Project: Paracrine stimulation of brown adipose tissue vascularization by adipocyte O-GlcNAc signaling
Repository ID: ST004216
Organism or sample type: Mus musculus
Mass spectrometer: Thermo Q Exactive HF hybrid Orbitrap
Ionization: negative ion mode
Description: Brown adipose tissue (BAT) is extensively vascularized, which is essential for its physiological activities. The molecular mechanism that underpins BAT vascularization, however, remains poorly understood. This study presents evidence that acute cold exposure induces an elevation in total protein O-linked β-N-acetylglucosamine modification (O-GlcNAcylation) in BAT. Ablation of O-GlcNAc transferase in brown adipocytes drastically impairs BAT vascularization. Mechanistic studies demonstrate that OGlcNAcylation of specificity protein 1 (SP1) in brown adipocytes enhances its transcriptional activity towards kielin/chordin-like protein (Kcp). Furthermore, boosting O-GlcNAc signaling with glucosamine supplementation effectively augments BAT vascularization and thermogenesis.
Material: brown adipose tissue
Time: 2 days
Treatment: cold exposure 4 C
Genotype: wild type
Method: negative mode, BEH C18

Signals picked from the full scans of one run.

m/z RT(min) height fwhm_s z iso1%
362.2371 9.60 5.3e6 3 1 16
500.2781 9.61 8.5e6 4 1 24
621.3061 9.61 2.0e6 2 1 32
557.3636 9.61 1.1e6 3 1 30
662.3320 9.61 4.4e5 2 1 28
476.2782 9.62 1.1e7 4 1 23
597.3044 9.62 8.0e5 2 1 29
571.2894 9.63 2.4e6 2 1 25
546.2829 9.63 5.1e5 2 1 29
638.3323 9.63 5.0e5 2 1 32
509.2669 9.64 1.1e6 3 1 27
89.0244 9.64 5.4e5 2 - -
297.2433 9.65 3.7e7 3 1 20
509.2880 9.65 1.7e6 3 1 25
595.4944 9.65 1.2e6 2 1 40
365.2308 9.65 6.8e5 2 1 16
74.3122 9.65 3.8e5 3 - -
612.3324 9.66 5.2e6 2 1 28
483.2728 9.67 7.5e6 2 1 21
524.2775 9.68 5.6e7 3 1 30
588.3310 9.68 4.8e6 2 1 29
131.0715 9.68 6.0e5 3 - -
461.2674 9.69 1.0e7 3 1 23
564.3312 9.70 6.7e7 3 1 29
500.2780 9.70 3.9e7 3 1 26
388.2527 9.70 3.3e6 3 1 19
141.0848 9.70 7.3e5 3 - -
125.0715 9.70 4.3e5 3 - -
504.3089 9.71 1.0e6 3 1 23
301.2172 9.72 4.8e7 3 1 21
597.3045 9.72 5.0e6 3 1 28
75.3056 9.72 4.9e5 3 - -
476.2780 9.73 5.4e7 3 1 25
227.2016 9.73 2.8e6 2 1 15
119.0714 9.73 5.8e5 3 - -
277.2171 9.74 4.0e7 3 1 19
165.0194 9.74 1.7e6 12 - -
522.2829 9.74 8.8e5 2 1 23
112.9857 9.74 6.5e5 3 - -
509.2881 9.75 1.3e7 3 1 24
544.2647 9.75 6.6e5 3 1 26
351.2540 9.77 5.2e5 3 1 21
345.2047 9.77 4.5e5 4 1 17
323.2591 9.78 1.9e6 3 1 20
541.3332 9.78 6.2e5 3 - -
265.2171 9.78 5.0e5 3 1 16
526.2934 9.82 2.0e6 3 1 25
417.2853 9.82 3.7e5 3 1 21
416.2806 9.83 5.0e5 3 - -
368.2807 9.84 2.3e6 3 1 21
253.2171 9.85 2.6e7 3 1 17
325.1843 9.85 1.5e6 4 - -
311.1686 9.85 1.3e6 4 - -
377.2729 9.85 1.1e6 4 1 15
321.2048 9.85 8.8e5 4 1 18
297.1528 9.85 5.0e5 4 - -
481.3318 9.85 4.2e5 2 1 30
110.9758 9.85 4.1e5 4 - -
437.2673 9.86 1.7e6 2 1 22
590.3463 9.86 1.2e6 2 1 31
535.3032 9.86 5.5e5 3 1 29
502.2934 9.87 2.4e6 3 1 23
473.2823 9.87 1.6e6 2 1 26
540.3300 9.89 1.6e7 3 1 23
315.2331 9.89 6.5e5 3 1 24
327.2328 9.90 2.3e8 3 1 25
81.8097 9.90 2.4e6 3 - -
395.2202 9.90 2.0e6 4 1 25
283.2429 9.90 1.7e6 3 1 21
655.4740 9.90 1.7e6 2 1 48
526.2930 9.90 1.1e6 2 1 28
460.2830 9.90 7.7e5 2 1 23
81.8104 9.90 6.5e5 3 - -
82.0605 9.90 6.2e5 3 - -
327.6312 9.90 4.0e5 2 - -
452.2781 9.91 8.5e6 3 1 22
81.8095 9.91 1.9e6 2 - -
326.8320 9.91 7.1e5 2 1 25
363.2095 9.91 6.2e5 3 1 27
327.6369 9.91 4.8e5 3 1 25
559.3787 9.91 4.5e5 3 1 39
399.2751 9.92 3.8e5 3 - -
463.2827 9.93 3.3e6 3 1 23
89.0244 9.93 6.5e5 22 - -
389.2463 9.93 4.2e5 2 - -
439.2073 9.95 3.7e5 3 - -
303.2327 9.96 2.1e8 3 1 22
371.2202 9.96 3.8e6 2 1 23
75.8095 9.96 2.2e6 3 - -
607.4727 9.96 7.9e5 2 - -
302.8750 9.96 6.9e5 2 1 23
75.8102 9.96 6.7e5 3 - -
76.0604 9.96 4.9e5 3 - -
339.2090 9.96 3.9e5 2 - -
339.2327 9.97 1.0e6 2 - -
303.5890 9.97 4.4e5 2 - -
634.3346 9.97 4.2e5 3 1 37
566.3466 9.98 8.1e6 3 1 28
299.2590 9.98 4.5e6 2 1 20
110.9758 9.98 8.3e5 2 - -
389.2462 9.98 5.0e5 3 1 23
100.9336 9.98 3.8e5 12 - -
280.2255 9.99 5.3e5 3 - -
119.5753 9.99 5.3e5 3 - -
279.2326 10.00 6.0e8 3 1 19
478.2937 10.00 5.2e7 3 1 23
278.9166 10.00 2.2e6 2 3 34
399.2751 10.00 1.7e6 3 1 25
279.5513 10.00 1.4e6 3 1 19
112.9857 10.00 1.3e6 6 - -
546.2801 10.00 8.7e5 3 1 24
279.5468 10.00 6.8e5 3 1 21
280.2432 10.00 6.8e5 2 - -
70.0609 10.00 4.5e5 3 - -
633.5110 10.00 4.1e5 3 - -
279.9178 10.00 4.1e5 2 - -
325.1842 10.00 8.4e6 3 1 18
311.1684 10.00 7.6e6 3 1 16
390.2682 10.00 7.5e6 2 1 22
339.1998 10.00 6.7e6 4 1 18
325.2383 10.00 5.4e6 3 1 20
559.4734 10.00 2.8e6 3 1 43
297.1527 10.00 2.8e6 4 1 19
70.0603 10.00 1.3e6 3 - -
347.2202 10.00 9.6e5 5 1 25
96.9601 10.00 7.7e5 3 - -
219.9839 10.00 7.0e5 5 1 12
277.9477 10.00 5.5e5 3 - -
280.5264 10.00 5.3e5 3 - -
802.5629 10.00 5.1e5 7 1 48
599.3205 10.01 4.3e7 2 1 27
830.5937 10.01 1.5e6 9 1 49
353.2696 10.01 1.2e6 2 1 27
110.9758 10.01 1.0e6 3 - -
265.1476 10.01 5.8e5 5 1 14
528.3087 10.01 4.7e5 3 1 41
667.3083 10.01 4.6e5 3 1 44
165.0194 10.02 2.3e6 6 1 11
121.0296 10.02 9.9e5 8 1 8
112.9857 10.03 1.5e6 4 - -
524.2985 10.03 7.4e5 4 1 31
325.2748 10.04 3.0e6 3 1 18
511.3033 10.04 9.8e5 3 1 24
329.2484 10.06 2.8e7 3 1 24
397.2359 10.06 8.7e5 3 1 26
436.2833 10.07 7.9e6 3 1 21
267.2328 10.07 2.6e6 3 1 17
305.2484 10.15 3.8e7 2 1 22
462.2989 10.15 3.3e6 3 1 22
373.2359 10.15 1.2e6 3 1 20
76.3135 10.15 3.8e5 2 - -
325.1842 10.16 1.9e6 6 1 16
311.1685 10.16 1.7e6 6 1 16
339.1999 10.16 1.4e6 6 1 18
297.1529 10.16 7.3e5 6 1 14
293.1754 10.16 3.7e5 22 1 19
365.2464 10.19 9.2e5 4 1 19
323.2203 10.19 7.3e5 3 1 18
401.2908 10.19 5.2e5 3 1 22
375.2751 10.19 4.9e5 3 1 18
391.2620 10.19 4.2e5 4 1 20
255.2328 10.20 1.2e7 3 1 17
121.0296 10.20 8.5e5 6 - -
293.2484 10.20 7.6e5 3 1 21
355.2643 10.23 1.9e6 3 1 23
391.2619 10.26 8.8e5 3 1 20
70.3133 10.26 3.8e5 2 - -
401.2907 10.27 9.0e5 3 1 23
325.1842 10.28 4.5e6 3 1 16
311.1684 10.28 4.5e6 3 1 15
339.1998 10.28 3.0e6 3 1 17
112.9857 10.28 2.4e6 7 - -
377.2729 10.28 2.0e6 14 1 20
297.1526 10.28 1.8e6 3 1 18
110.9758 10.28 9.1e5 4 - -
265.1478 10.28 5.1e5 4 1 12
281.2483 10.29 2.2e8 4 1 20
327.2539 10.29 3.1e6 4 1 17
165.0194 10.29 2.6e6 6 1 8
70.3134 10.29 2.3e6 3 - -
563.5047 10.29 1.3e6 4 1 38
219.9840 10.29 6.7e5 4 1 6
70.3140 10.29 6.6e5 3 - -
96.9601 10.29 5.1e5 2 - -
70.5642 10.29 4.8e5 4 - -
349.2359 10.30 2.1e6 5 1 18
121.0295 10.30 1.0e6 5 1 8
331.2642 10.31 1.0e7 2 1 22
568.3626 10.31 9.5e6 3 1 27
636.3504 10.31 7.4e5 4 1 32
480.3093 10.32 7.1e6 4 1 22
89.0244 10.38 6.5e5 22 - -
307.2641 10.43 4.3e6 3 1 21
375.2516 10.43 4.2e5 4 1 21
89.0244 10.46 6.3e5 3 - -
89.0244 10.51 6.6e5 6 - -
464.3143 10.54 4.1e5 4 1 24
112.9857 10.55 1.2e6 4 - -
295.2641 10.55 7.9e5 4 1 18
89.0245 10.56 6.0e5 3 - -
89.0244 10.60 6.6e5 3 - -
459.3266 10.69 5.6e5 3 1 31
112.9857 10.71 1.4e6 3 - -
89.0244 10.71 6.6e5 5 - -
393.2777 10.71 4.7e5 5 1 20
283.2640 10.74 2.3e6 4 1 19
112.9857 10.74 1.6e6 10 - -
165.0194 10.74 5.6e5 35 - -
89.0244 10.80 6.0e5 4 - -
309.2798 10.84 3.4e6 4 1 20
786.5111 10.86 3.7e5 8 1 48
112.9857 10.94 1.2e6 4 - -
112.9857 10.97 1.1e6 2 - -
391.2886 10.99 7.7e5 8 1 19
112.9857 11.05 1.1e6 2 - -
112.9857 11.07 1.2e6 11 - -
89.0244 11.12 6.4e5 7 - -
112.9857 11.21 1.2e6 7 - -
826.5632 11.30 1.1e6 8 1 48
89.0244 11.31 6.9e5 9 - -
112.9857 11.33 1.1e6 4 - -
89.0244 11.35 6.6e5 23 - -
281.2484 11.36 5.3e5 5 - -
112.9857 11.53 1.1e6 5 - -
112.9857 11.55 1.1e6 4 - -
89.0244 11.73 6.1e5 2 - -
112.9857 11.78 1.1e6 8 - -
112.9857 11.80 1.1e6 2 - -
112.9857 11.87 1.1e6 7 - -
89.0244 11.90 6.2e5 21 - -
850.5648 11.94 4.2e5 9 1 50
762.5120 11.97 1.3e6 8 1 44
165.0194 11.97 3.8e5 3 - -
165.0194 12.12 4.1e5 9 - -
885.5538 12.18 1.6e6 9 1 48
165.0194 12.19 4.5e5 6 - -
112.9857 12.22 7.9e5 5 - -
89.0244 12.22 6.0e5 4 - -
826.5631 12.29 4.0e5 9 1 49
89.0244 12.30 5.8e5 3 - -
788.5273 12.34 1.4e6 9 1 46
165.0194 12.34 4.4e5 7 - -
89.0244 12.43 6.0e5 2 - -
112.9857 12.46 7.7e5 2 - -
89.0244 12.46 6.2e5 11 - -
830.5945 12.47 1.2e6 13 1 48
112.9857 12.50 8.0e5 9 - -
802.5638 12.57 3.0e6 10 1 45
714.5105 12.59 3.6e5 11 1 47
89.0244 12.62 5.7e5 6 - -
89.0244 12.71 6.2e5 8 - -
764.5277 12.71 5.9e5 10 1 45
165.0194 12.73 4.0e5 4 - -
112.9857 12.75 8.0e5 2 - -
89.0244 12.76 5.8e5 2 - -
112.9857 12.84 9.4e5 9 - -
89.0244 12.84 6.8e5 9 - -
121.0295 12.85 6.0e5 4 - -
165.0194 12.86 2.3e6 2 - -
96.9601 12.87 7.2e5 3 - -
121.0295 12.90 1.0e6 6 1 7
165.0194 12.90 2.3e6 11 1 9
121.0296 12.94 8.5e5 4 - -
89.0244 12.94 4.8e5 9 - -
112.9857 12.95 5.2e5 4 - -
146.9661 12.95 6.1e5 4 - -
146.9661 12.98 6.1e5 6 - -
89.0244 13.12 4.8e5 5 - -
89.0244 13.27 4.5e5 6 - -
89.0244 13.37 4.5e5 5 - -
89.0244 13.45 4.4e5 5 - -
174.9561 13.50 3.7e5 29 - -
75.0087 13.52 4.1e5 8 - -
89.0244 13.54 4.5e5 3 - -
174.9561 13.59 4.3e5 5 - -
89.0244 13.66 4.4e5 7 - -
89.0244 13.74 4.4e5 4 - -
174.9561 13.75 5.1e5 10 - -
89.0244 13.80 4.4e5 7 - -
174.9561 13.85 5.2e5 6 - -
89.0244 13.92 4.4e5 5 - -
89.0244 13.99 4.6e5 6 - -
174.9561 14.01 5.8e5 7 - -
89.0244 14.07 4.7e5 8 - -
89.0244 14.08 4.3e5 2 - -
174.9561 14.16 6.0e5 10 - -
174.9561 14.22 6.1e5 6 - -
89.0244 14.28 4.5e5 7 - -
89.0244 14.31 4.3e5 2 - -
89.0244 14.41 4.3e5 2 - -
89.0244 14.43 4.4e5 5 - -
89.0244 14.54 4.6e5 5 - -
89.0244 14.67 4.4e5 3 - -
89.0244 14.77 4.5e5 2 - -
89.0244 14.91 4.3e5 3 - -
